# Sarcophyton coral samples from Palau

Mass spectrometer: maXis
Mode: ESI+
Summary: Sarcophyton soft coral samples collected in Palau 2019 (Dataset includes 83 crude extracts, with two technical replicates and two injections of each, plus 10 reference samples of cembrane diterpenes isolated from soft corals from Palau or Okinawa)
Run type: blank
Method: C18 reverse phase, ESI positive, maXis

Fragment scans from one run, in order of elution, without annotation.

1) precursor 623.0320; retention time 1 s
m=331.9439;h=10 / m=393.9643;h=17 / m=413.9703;h=11 / m=415.9667;h=11 / m=455.9825;h=17 / m=475.9901;h=20 / m=477.9859;h=33 / m=540.0043;h=83 / m=558.0153;h=29 / m=623.0313;h=100

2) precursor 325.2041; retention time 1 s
m=123.0553;h=9 / m=204.0316;h=5 / m=240.8967;h=7 / m=278.9316;h=5 / m=325.2031;h=100

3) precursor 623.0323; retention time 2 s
m=393.9643;h=20 / m=413.9723;h=10 / m=415.9659;h=12 / m=455.9827;h=17 / m=475.9897;h=18 / m=477.9855;h=33 / m=540.0040;h=82 / m=541.0073;h=10 / m=558.0151;h=27 / m=623.0317;h=100

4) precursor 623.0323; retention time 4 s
m=393.9638;h=17 / m=413.9721;h=12 / m=415.9672;h=11 / m=455.9843;h=16 / m=475.9894;h=17 / m=477.9859;h=30 / m=540.0045;h=79 / m=541.0059;h=9 / m=558.0145;h=28 / m=623.0314;h=100

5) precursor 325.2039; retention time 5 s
m=84.9301;h=4 / m=119.0617;h=8 / m=202.9498;h=4 / m=204.8689;h=5 / m=218.8996;h=4 / m=244.8981;h=5 / m=279.0790;h=6 / m=325.2043;h=100

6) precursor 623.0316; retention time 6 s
m=331.9451;h=11 / m=393.9637;h=21 / m=413.9709;h=15 / m=415.9667;h=13 / m=455.9833;h=19 / m=475.9895;h=22 / m=477.9854;h=36 / m=540.0038;h=97 / m=558.0155;h=34 / m=623.0317;h=100

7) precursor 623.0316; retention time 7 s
m=331.9453;h=10 / m=393.9642;h=18 / m=413.9710;h=11 / m=415.9672;h=11 / m=455.9823;h=16 / m=475.9891;h=19 / m=477.9849;h=31 / m=540.0037;h=84 / m=558.0151;h=29 / m=623.0314;h=100

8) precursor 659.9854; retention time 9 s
m=325.2069;h=39 / m=339.1823;h=43 / m=340.1892;h=19 / m=341.1998;h=100 / m=342.2039;h=24 / m=343.2153;h=55 / m=353.2039;h=33 / m=355.1786;h=97 / m=356.1804;h=27 / m=357.1941;h=58

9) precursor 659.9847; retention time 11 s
m=325.2043;h=34 / m=327.2202;h=24 / m=339.1819;h=41 / m=341.1996;h=100 / m=342.2025;h=25 / m=343.2141;h=64 / m=353.2007;h=35 / m=355.1801;h=83 / m=357.1924;h=68 / m=358.1992;h=20

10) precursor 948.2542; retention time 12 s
m=325.2032;h=93 / m=326.2081;h=23 / m=327.2198;h=100 / m=328.2234;h=25 / m=329.2288;h=3 / m=345.2324;h=4 / m=644.0120;h=42 / m=645.0137;h=7

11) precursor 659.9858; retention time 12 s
m=325.2033;h=27 / m=327.2173;h=20 / m=339.1863;h=23 / m=341.1978;h=100 / m=342.2020;h=21 / m=343.2147;h=45 / m=353.2010;h=25 / m=355.1797;h=60 / m=355.2179;h=15 / m=357.1975;h=35

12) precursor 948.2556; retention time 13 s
m=323.1860;h=4 / m=325.2040;h=100 / m=326.2079;h=15 / m=327.2190;h=91 / m=328.2239;h=30 / m=329.2319;h=5 / m=339.1819;h=2 / m=644.0133;h=41 / m=645.0052;h=3 / m=645.0303;h=3

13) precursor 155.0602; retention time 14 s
m=68.0161;h=2 / m=95.0328;h=13 / m=96.0362;h=3 / m=109.0499;h=100 / m=110.0575;h=58 / m=111.0632;h=9 / m=137.0475;h=12 / m=155.0600;h=44

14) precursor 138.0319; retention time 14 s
m=78.0045;h=16 / m=79.0104;h=7 / m=92.0213;h=44 / m=93.0281;h=16 / m=94.0379;h=56 / m=96.0165;h=5 / m=110.0321;h=13 / m=125.0224;h=4 / m=136.0154;h=4 / m=138.0320;h=100

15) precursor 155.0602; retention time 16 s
m=68.0170;h=6 / m=70.0345;h=6 / m=72.9065;h=7 / m=74.9047;h=6 / m=95.0324;h=14 / m=96.0163;h=6 / m=109.0499;h=100 / m=110.0586;h=72 / m=137.0478;h=16 / m=155.0601;h=73

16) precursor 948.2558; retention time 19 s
m=323.1896;h=3 / m=325.2040;h=89 / m=326.2078;h=21 / m=327.2192;h=100 / m=328.2240;h=22 / m=329.2335;h=6 / m=345.2276;h=2 / m=644.0102;h=45 / m=645.0084;h=3

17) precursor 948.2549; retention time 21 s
m=325.2037;h=88 / m=326.2059;h=27 / m=327.2196;h=100 / m=328.2225;h=21 / m=329.2312;h=3 / m=622.0266;h=2 / m=644.0100;h=39 / m=645.0129;h=6

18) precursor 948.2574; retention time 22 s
m=325.2039;h=81 / m=326.2066;h=19 / m=327.2196;h=100 / m=328.2230;h=24 / m=329.2304;h=5 / m=345.2319;h=2 / m=644.0091;h=31 / m=645.0167;h=3

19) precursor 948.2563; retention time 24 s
m=325.2042;h=100 / m=326.2081;h=24 / m=327.2200;h=94 / m=328.2232;h=31 / m=329.2286;h=4 / m=345.2312;h=3 / m=622.0289;h=5 / m=644.0089;h=44 / m=645.0163;h=7

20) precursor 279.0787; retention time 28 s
m=92.0214;h=46 / m=108.0183;h=66 / m=122.0464;h=11 / m=124.0626;h=100 / m=125.0642;h=7 / m=155.9898;h=43 / m=186.0146;h=35 / m=204.0264;h=48 / m=213.0969;h=19 / m=279.0791;h=12

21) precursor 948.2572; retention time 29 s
m=323.0482;h=2 / m=325.2034;h=91 / m=326.2076;h=23 / m=327.2200;h=100 / m=328.2232;h=26 / m=329.2373;h=3 / m=345.2321;h=3 / m=622.0289;h=3 / m=644.0134;h=39 / m=645.0125;h=7

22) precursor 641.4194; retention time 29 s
m=325.2034;h=100 / m=326.2076;h=14 / m=327.2192;h=34 / m=328.2226;h=5 / m=337.1675;h=6 / m=339.1855;h=29 / m=340.1877;h=4 / m=341.1997;h=23 / m=343.2187;h=4 / m=602.0201;h=6

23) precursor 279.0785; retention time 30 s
m=92.0198;h=32 / m=95.0291;h=10 / m=108.0178;h=85 / m=122.0468;h=24 / m=124.0628;h=100 / m=155.9902;h=58 / m=186.0146;h=43 / m=204.0268;h=44 / m=213.0965;h=17 / m=279.0752;h=7

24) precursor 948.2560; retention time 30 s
m=323.1918;h=3 / m=325.2044;h=96 / m=326.2071;h=22 / m=327.2197;h=100 / m=328.2216;h=21 / m=329.2268;h=6 / m=345.2356;h=2 / m=644.0121;h=48 / m=645.0112;h=8 / m=646.0097;h=3

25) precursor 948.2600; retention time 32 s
m=325.1506;h=3 / m=325.2033;h=100 / m=326.2078;h=21 / m=327.2195;h=98 / m=328.2237;h=25 / m=329.2356;h=4 / m=345.2301;h=2 / m=622.0295;h=2 / m=644.0135;h=39 / m=645.0221;h=6

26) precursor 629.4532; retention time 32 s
m=323.1863;h=2 / m=325.2039;h=100 / m=326.2079;h=25 / m=327.2200;h=35 / m=328.2216;h=9

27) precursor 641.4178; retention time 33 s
m=325.2040;h=100 / m=326.2068;h=19 / m=327.2196;h=38 / m=328.2223;h=7 / m=339.1832;h=31 / m=340.1866;h=5 / m=341.1993;h=33 / m=342.1983;h=4 / m=343.2164;h=4 / m=602.0228;h=8

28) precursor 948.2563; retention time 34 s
m=325.2043;h=90 / m=326.2068;h=20 / m=327.2200;h=100 / m=328.2230;h=18 / m=329.2316;h=5 / m=345.2294;h=3 / m=644.0109;h=38 / m=645.0174;h=6

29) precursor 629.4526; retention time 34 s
m=325.2040;h=100 / m=326.2076;h=21 / m=327.2183;h=46 / m=328.2232;h=7

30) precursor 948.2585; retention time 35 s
m=325.2041;h=90 / m=326.2081;h=22 / m=327.2194;h=100 / m=328.1887;h=2 / m=328.2217;h=28 / m=329.2318;h=6 / m=644.0111;h=35 / m=645.0182;h=6

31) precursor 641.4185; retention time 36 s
m=325.2035;h=100 / m=326.2062;h=26 / m=327.2208;h=43 / m=328.2207;h=5 / m=337.1679;h=6 / m=339.1815;h=29 / m=340.1845;h=5 / m=341.1999;h=32 / m=343.2158;h=6 / m=602.0189;h=4

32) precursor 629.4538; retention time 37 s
m=323.1875;h=3 / m=325.2048;h=100 / m=326.2060;h=26 / m=327.2191;h=47 / m=328.2213;h=7 / m=622.0239;h=3

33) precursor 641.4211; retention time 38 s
m=325.2034;h=100 / m=326.2071;h=18 / m=327.2207;h=46 / m=328.2245;h=7 / m=337.1683;h=8 / m=339.1820;h=26 / m=340.1891;h=8 / m=341.2012;h=30 / m=343.2141;h=7 / m=602.0211;h=8

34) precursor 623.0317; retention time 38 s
m=331.9449;h=9 / m=393.9637;h=17 / m=413.9726;h=12 / m=415.9666;h=11 / m=455.9835;h=17 / m=475.9900;h=18 / m=477.9854;h=32 / m=540.0037;h=83 / m=558.0151;h=25 / m=623.0319;h=100

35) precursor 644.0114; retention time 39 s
m=325.2040;h=100 / m=326.2086;h=27 / m=327.2198;h=50 / m=328.2229;h=9 / m=339.1842;h=33 / m=340.1884;h=5 / m=341.1986;h=43 / m=342.2022;h=4 / m=343.2150;h=15 / m=644.0103;h=16

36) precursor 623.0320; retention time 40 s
m=393.9637;h=17 / m=413.9707;h=11 / m=415.9669;h=12 / m=455.9825;h=15 / m=475.9895;h=16 / m=477.9857;h=30 / m=540.0040;h=81 / m=541.0069;h=9 / m=558.0152;h=25 / m=623.0317;h=100

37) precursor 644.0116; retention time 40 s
m=325.2041;h=100 / m=326.2075;h=24 / m=327.2189;h=59 / m=328.2240;h=14 / m=339.1837;h=29 / m=340.1857;h=10 / m=341.1989;h=41 / m=343.2142;h=15 / m=602.0209;h=10 / m=644.0092;h=19

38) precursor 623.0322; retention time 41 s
m=331.9453;h=11 / m=393.9642;h=22 / m=413.9712;h=13 / m=415.9663;h=13 / m=455.9825;h=16 / m=475.9890;h=21 / m=477.9849;h=34 / m=540.0041;h=89 / m=558.0153;h=29 / m=623.0315;h=100

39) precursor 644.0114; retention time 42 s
m=325.2039;h=100 / m=326.2075;h=28 / m=327.2197;h=56 / m=328.2243;h=11 / m=339.1820;h=23 / m=340.1877;h=9 / m=341.2004;h=35 / m=342.2025;h=8 / m=343.2138;h=17 / m=644.0080;h=13

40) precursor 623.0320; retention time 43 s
m=331.9443;h=10 / m=393.9635;h=18 / m=413.9707;h=11 / m=415.9659;h=11 / m=455.9833;h=18 / m=475.9894;h=19 / m=477.9857;h=32 / m=540.0041;h=83 / m=558.0150;h=28 / m=623.0322;h=100

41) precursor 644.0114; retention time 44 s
m=325.2047;h=100 / m=326.2079;h=32 / m=327.2193;h=52 / m=328.2239;h=15 / m=339.1849;h=28 / m=340.1889;h=14 / m=341.1995;h=41 / m=342.2028;h=9 / m=343.2168;h=15 / m=644.0099;h=25

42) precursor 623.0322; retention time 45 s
m=331.9443;h=9 / m=393.9643;h=21 / m=413.9709;h=12 / m=415.9655;h=14 / m=455.9825;h=18 / m=475.9901;h=20 / m=477.9855;h=36 / m=540.0043;h=88 / m=558.0147;h=28 / m=623.0317;h=100

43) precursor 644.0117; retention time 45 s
m=325.2038;h=100 / m=326.2081;h=28 / m=327.2190;h=52 / m=328.2229;h=14 / m=339.1837;h=27 / m=340.1874;h=12 / m=341.1988;h=46 / m=342.2022;h=10 / m=343.2166;h=11 / m=644.0093;h=20

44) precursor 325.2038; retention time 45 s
m=84.9334;h=7 / m=97.0380;h=7 / m=133.0762;h=5 / m=159.0935;h=5 / m=188.9035;h=5 / m=212.9470;h=4 / m=323.1763;h=6 / m=325.2027;h=100

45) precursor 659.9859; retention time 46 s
m=325.2024;h=34 / m=339.1843;h=35 / m=341.1998;h=100 / m=342.2025;h=32 / m=343.2154;h=56 / m=344.2196;h=16 / m=353.2002;h=23 / m=355.1809;h=67 / m=356.1832;h=19 / m=357.1938;h=26

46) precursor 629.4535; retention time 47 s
m=323.1916;h=3 / m=325.2043;h=100 / m=326.2073;h=21 / m=327.2197;h=50 / m=328.2245;h=6

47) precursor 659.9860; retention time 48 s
m=325.2047;h=55 / m=327.2211;h=33 / m=339.1865;h=23 / m=341.1992;h=100 / m=342.2031;h=27 / m=343.2136;h=64 / m=353.2000;h=33 / m=355.1785;h=81 / m=356.1812;h=25 / m=357.1961;h=69

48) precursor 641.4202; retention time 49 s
m=323.1898;h=4 / m=325.2043;h=100 / m=326.2065;h=18 / m=327.2201;h=46 / m=328.2231;h=11 / m=339.1826;h=34 / m=340.1833;h=3 / m=341.2002;h=24 / m=343.2128;h=5 / m=602.0208;h=6

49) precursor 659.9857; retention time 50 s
m=325.2040;h=31 / m=327.2169;h=23 / m=339.1823;h=29 / m=341.1990;h=100 / m=342.2013;h=23 / m=343.2141;h=41 / m=353.2021;h=20 / m=355.1785;h=93 / m=357.1958;h=30 / m=359.2120;h=15

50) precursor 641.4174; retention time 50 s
m=323.1913;h=5 / m=325.2034;h=100 / m=326.2076;h=22 / m=327.2189;h=36 / m=328.2208;h=5 / m=339.1839;h=22 / m=340.1852;h=4 / m=341.1979;h=18 / m=342.1987;h=4 / m=602.0212;h=7

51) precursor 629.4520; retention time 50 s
m=323.1904;h=3 / m=325.2043;h=100 / m=326.2064;h=28 / m=327.2200;h=55 / m=328.2207;h=9 / m=341.1982;h=2

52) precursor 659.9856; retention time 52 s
m=325.2054;h=31 / m=339.1838;h=42 / m=341.1992;h=100 / m=342.2029;h=40 / m=343.2149;h=72 / m=344.2189;h=17 / m=353.1982;h=21 / m=355.1780;h=79 / m=356.1834;h=24 / m=357.1952;h=47

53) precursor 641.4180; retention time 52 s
m=325.2036;h=100 / m=326.2074;h=18 / m=327.2195;h=36 / m=328.2206;h=5 / m=337.1674;h=5 / m=339.1815;h=25 / m=340.1847;h=6 / m=341.1995;h=26 / m=343.2175;h=6 / m=602.0216;h=8

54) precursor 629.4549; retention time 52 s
m=325.2049;h=100 / m=326.2057;h=21 / m=327.2200;h=44 / m=328.2211;h=7

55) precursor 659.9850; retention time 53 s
m=325.2050;h=40 / m=327.2166;h=19 / m=339.1815;h=51 / m=341.1993;h=100 / m=342.2007;h=25 / m=343.2133;h=58 / m=353.2015;h=46 / m=355.1779;h=82 / m=356.1864;h=23 / m=357.1915;h=43

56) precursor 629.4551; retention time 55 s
m=325.2036;h=100 / m=326.2053;h=23 / m=327.2201;h=35 / m=328.2247;h=12

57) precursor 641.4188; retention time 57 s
m=325.2040;h=100 / m=326.2086;h=20 / m=327.2199;h=46 / m=328.2228;h=7 / m=337.1674;h=5 / m=339.1858;h=35 / m=340.1872;h=5 / m=341.1986;h=28 / m=343.2159;h=6 / m=602.0236;h=10

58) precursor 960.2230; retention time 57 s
m=325.2041;h=18 / m=337.1672;h=6 / m=339.1833;h=90 / m=340.1868;h=20 / m=341.1984;h=86 / m=342.2040;h=22 / m=343.2152;h=21 / m=644.0118;h=100 / m=645.0146;h=29 / m=646.0143;h=5

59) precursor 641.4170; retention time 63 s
m=325.2041;h=100 / m=326.2085;h=20 / m=327.2190;h=40 / m=328.2235;h=5 / m=337.1671;h=6 / m=339.1854;h=36 / m=340.1890;h=10 / m=341.1994;h=21 / m=343.2158;h=4 / m=602.0182;h=9

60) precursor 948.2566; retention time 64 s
m=325.2042;h=100 / m=326.2072;h=17 / m=327.2189;h=98 / m=328.2232;h=29 / m=329.2342;h=4 / m=622.0214;h=3 / m=644.0115;h=47 / m=645.0179;h=5

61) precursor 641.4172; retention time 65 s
m=323.1823;h=5 / m=325.2041;h=100 / m=326.2059;h=22 / m=327.2206;h=43 / m=337.1711;h=5 / m=339.1823;h=32 / m=340.1880;h=7 / m=341.2003;h=30 / m=343.2159;h=7 / m=602.0187;h=12

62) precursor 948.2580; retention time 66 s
m=325.2040;h=80 / m=326.2083;h=19 / m=327.2190;h=100 / m=328.2223;h=15 / m=329.2310;h=6 / m=644.0106;h=34 / m=645.0148;h=8

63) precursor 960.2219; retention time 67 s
m=325.2021;h=17 / m=337.1714;h=15 / m=339.1877;h=63 / m=340.1879;h=21 / m=341.1989;h=88 / m=342.2007;h=9 / m=343.2156;h=12 / m=622.0215;h=7 / m=644.0105;h=100 / m=645.0140;h=16

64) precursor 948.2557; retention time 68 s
m=325.2036;h=76 / m=326.2079;h=21 / m=327.2202;h=100 / m=328.2224;h=23 / m=329.2283;h=3 / m=644.0121;h=29 / m=645.0179;h=4

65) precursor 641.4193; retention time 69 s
m=325.2034;h=100 / m=326.2063;h=22 / m=327.2191;h=39 / m=328.2219;h=4 / m=337.1691;h=7 / m=339.1819;h=22 / m=341.1986;h=20 / m=342.2056;h=4 / m=343.2099;h=5 / m=602.0232;h=5

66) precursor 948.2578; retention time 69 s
m=325.2046;h=97 / m=326.2072;h=21 / m=327.2191;h=100 / m=328.2244;h=18 / m=329.2293;h=4 / m=339.1770;h=2 / m=644.0099;h=41 / m=645.0137;h=7

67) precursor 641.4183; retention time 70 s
m=323.1833;h=5 / m=325.2032;h=100 / m=326.2079;h=27 / m=327.2215;h=40 / m=328.2292;h=5 / m=337.1682;h=4 / m=339.1851;h=31 / m=340.1884;h=6 / m=341.1974;h=30 / m=602.0230;h=7

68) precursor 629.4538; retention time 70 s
m=323.1865;h=3 / m=325.2033;h=100 / m=326.2064;h=26 / m=327.2189;h=48 / m=328.2247;h=6

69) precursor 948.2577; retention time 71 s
m=323.1893;h=2 / m=325.2038;h=97 / m=326.2059;h=26 / m=327.2193;h=100 / m=328.2246;h=20 / m=329.2289;h=5 / m=345.2258;h=4 / m=644.0121;h=32 / m=645.0135;h=8

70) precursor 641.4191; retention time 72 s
m=325.2036;h=100 / m=326.2100;h=22 / m=327.2188;h=40 / m=337.1685;h=7 / m=339.1844;h=28 / m=340.1882;h=10 / m=341.1989;h=38 / m=342.2069;h=6 / m=343.2099;h=6 / m=602.0237;h=10

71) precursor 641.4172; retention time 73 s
m=325.2040;h=100 / m=326.2063;h=18 / m=327.2191;h=48 / m=328.2216;h=7 / m=337.1728;h=3 / m=339.1837;h=18 / m=340.1898;h=4 / m=341.2025;h=28 / m=343.2125;h=7 / m=602.0240;h=8

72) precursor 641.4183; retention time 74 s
m=325.2043;h=100 / m=326.2070;h=13 / m=327.2179;h=28 / m=328.2223;h=6 / m=337.1707;h=4 / m=339.1842;h=27 / m=340.1871;h=5 / m=341.1979;h=22 / m=342.2024;h=4 / m=602.0229;h=8

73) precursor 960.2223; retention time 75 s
m=326.2113;h=7 / m=337.1689;h=11 / m=339.1850;h=92 / m=340.1864;h=26 / m=341.1999;h=88 / m=342.2008;h=18 / m=343.2175;h=14 / m=357.1993;h=6 / m=644.0115;h=100 / m=645.0073;h=13

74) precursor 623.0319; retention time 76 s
m=393.9636;h=17 / m=413.9715;h=14 / m=415.9669;h=12 / m=455.9825;h=18 / m=475.9899;h=17 / m=477.9857;h=32 / m=540.0039;h=84 / m=541.0064;h=10 / m=558.0157;h=29 / m=623.0320;h=100

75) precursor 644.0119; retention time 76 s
m=325.2044;h=100 / m=326.2075;h=28 / m=327.2186;h=58 / m=328.2219;h=10 / m=339.1815;h=31 / m=341.1995;h=35 / m=342.2019;h=6 / m=343.2171;h=15 / m=602.0240;h=7 / m=644.0115;h=13

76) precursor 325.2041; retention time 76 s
m=84.9304;h=8 / m=109.0734;h=6 / m=133.0772;h=6 / m=144.9703;h=5 / m=230.0457;h=6 / m=325.2040;h=100

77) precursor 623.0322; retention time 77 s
m=393.9636;h=19 / m=413.9710;h=12 / m=415.9661;h=12 / m=455.9825;h=17 / m=475.9899;h=20 / m=477.9855;h=33 / m=540.0038;h=90 / m=541.0063;h=10 / m=558.0153;h=28 / m=623.0317;h=100

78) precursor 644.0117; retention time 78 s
m=325.2038;h=100 / m=326.2087;h=21 / m=327.2193;h=44 / m=328.2235;h=11 / m=339.1844;h=26 / m=340.1851;h=7 / m=341.1998;h=38 / m=342.2042;h=6 / m=343.2149;h=20 / m=644.0140;h=16

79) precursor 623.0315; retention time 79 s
m=331.9452;h=9 / m=393.9639;h=18 / m=413.9707;h=12 / m=415.9668;h=11 / m=455.9837;h=17 / m=475.9901;h=20 / m=477.9850;h=30 / m=540.0041;h=86 / m=558.0147;h=30 / m=623.0316;h=100

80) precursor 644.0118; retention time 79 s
m=325.2035;h=100 / m=326.2077;h=19 / m=327.2190;h=47 / m=328.2244;h=8 / m=339.1830;h=23 / m=340.1889;h=8 / m=341.1997;h=36 / m=342.2043;h=6 / m=343.2125;h=12 / m=644.0095;h=15

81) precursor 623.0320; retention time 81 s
m=331.9441;h=10 / m=393.9633;h=18 / m=413.9707;h=12 / m=415.9658;h=10 / m=455.9834;h=15 / m=475.9897;h=18 / m=477.9856;h=34 / m=540.0040;h=85 / m=558.0153;h=29 / m=623.0319;h=100

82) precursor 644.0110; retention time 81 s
m=325.2035;h=100 / m=326.2062;h=24 / m=327.2206;h=55 / m=328.2224;h=13 / m=339.1838;h=24 / m=341.2006;h=35 / m=342.2022;h=8 / m=343.2131;h=14 / m=602.0267;h=8 / m=644.0096;h=27

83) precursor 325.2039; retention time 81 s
m=121.0769;h=10 / m=145.0839;h=7 / m=195.1263;h=6 / m=204.8701;h=8 / m=235.1234;h=9 / m=242.9124;h=7 / m=256.8958;h=6 / m=262.9128;h=7 / m=280.9283;h=8 / m=325.2053;h=100

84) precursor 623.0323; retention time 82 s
m=393.9638;h=17 / m=413.9711;h=12 / m=415.9660;h=12 / m=455.9823;h=17 / m=475.9897;h=18 / m=477.9847;h=33 / m=540.0038;h=81 / m=541.0061;h=9 / m=558.0153;h=25 / m=623.0312;h=100

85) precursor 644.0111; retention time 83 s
m=325.2041;h=100 / m=326.2062;h=22 / m=327.2198;h=41 / m=328.2254;h=11 / m=339.1843;h=20 / m=341.1986;h=29 / m=342.2044;h=8 / m=343.2157;h=12 / m=602.0203;h=7 / m=644.0102;h=20

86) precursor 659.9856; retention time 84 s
m=325.2044;h=40 / m=327.2154;h=24 / m=339.1841;h=38 / m=341.2002;h=100 / m=342.2057;h=35 / m=343.2166;h=65 / m=353.2000;h=23 / m=355.1782;h=97 / m=356.1800;h=22 / m=357.1953;h=58

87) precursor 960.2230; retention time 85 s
m=325.2043;h=14 / m=327.2191;h=12 / m=337.1684;h=12 / m=339.1839;h=89 / m=340.1877;h=19 / m=341.1994;h=95 / m=342.2022;h=20 / m=343.2162;h=22 / m=644.0132;h=100 / m=645.0144;h=16

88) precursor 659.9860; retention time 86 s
m=325.2027;h=34 / m=327.2200;h=20 / m=339.1847;h=23 / m=340.1898;h=16 / m=341.2014;h=100 / m=342.2034;h=22 / m=343.2120;h=27 / m=353.2025;h=18 / m=355.1782;h=81 / m=357.1976;h=43

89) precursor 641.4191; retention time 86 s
m=325.2047;h=100 / m=326.2077;h=22 / m=327.2199;h=26 / m=328.2234;h=7 / m=337.1725;h=5 / m=339.1852;h=31 / m=340.1889;h=4 / m=341.2007;h=23 / m=343.2140;h=4 / m=602.0264;h=7

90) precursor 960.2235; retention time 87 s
m=325.2027;h=7 / m=337.1681;h=10 / m=339.1840;h=87 / m=340.1862;h=14 / m=341.1992;h=100 / m=342.2027;h=11 / m=343.2153;h=11 / m=357.1952;h=5 / m=644.0128;h=100 / m=645.0142;h=8

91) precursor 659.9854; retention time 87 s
m=325.2017;h=28 / m=327.2199;h=10 / m=339.1829;h=17 / m=341.1989;h=100 / m=342.2026;h=21 / m=343.2154;h=42 / m=353.2037;h=13 / m=355.1793;h=59 / m=356.1909;h=12 / m=357.1974;h=42

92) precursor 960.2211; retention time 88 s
m=325.2015;h=9 / m=337.1657;h=11 / m=339.1834;h=84 / m=340.1864;h=17 / m=341.1995;h=88 / m=342.2032;h=15 / m=343.2146;h=18 / m=357.1947;h=10 / m=644.0131;h=100 / m=645.0129;h=13

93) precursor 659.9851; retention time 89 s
m=325.2031;h=35 / m=339.1834;h=34 / m=341.1982;h=100 / m=342.2011;h=26 / m=343.2139;h=38 / m=344.2205;h=19 / m=353.1997;h=27 / m=355.1793;h=70 / m=356.1822;h=23 / m=357.1950;h=54

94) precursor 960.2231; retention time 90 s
m=325.2024;h=13 / m=337.1663;h=12 / m=339.1828;h=89 / m=340.1881;h=15 / m=341.1987;h=84 / m=342.2017;h=18 / m=343.2147;h=35 / m=357.2011;h=8 / m=644.0126;h=100 / m=645.0125;h=18

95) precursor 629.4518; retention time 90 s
m=323.1913;h=2 / m=325.2042;h=100 / m=326.2074;h=17 / m=327.2195;h=49 / m=328.2250;h=10 / m=329.2329;h=4

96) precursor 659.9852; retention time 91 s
m=325.2048;h=28 / m=339.1811;h=23 / m=341.1990;h=100 / m=342.2039;h=24 / m=343.2179;h=58 / m=344.2224;h=18 / m=353.1994;h=27 / m=355.1792;h=77 / m=356.1805;h=19 / m=357.1967;h=34

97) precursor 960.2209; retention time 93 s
m=325.2035;h=12 / m=337.1729;h=9 / m=339.1825;h=66 / m=340.1861;h=18 / m=341.1992;h=68 / m=342.2034;h=14 / m=343.2116;h=18 / m=357.1995;h=12 / m=644.0108;h=100 / m=645.0175;h=14

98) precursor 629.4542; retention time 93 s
m=325.2035;h=100 / m=326.2063;h=24 / m=327.2184;h=43 / m=328.2239;h=8

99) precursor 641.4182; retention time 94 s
m=323.1990;h=5 / m=325.2037;h=100 / m=326.2068;h=20 / m=327.2190;h=51 / m=328.2210;h=9 / m=337.1682;h=5 / m=339.1825;h=22 / m=340.1914;h=7 / m=341.1992;h=29 / m=602.0198;h=8

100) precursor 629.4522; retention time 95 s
m=325.2040;h=100 / m=326.2061;h=21 / m=327.2203;h=45 / m=328.2221;h=14 / m=345.2381;h=2
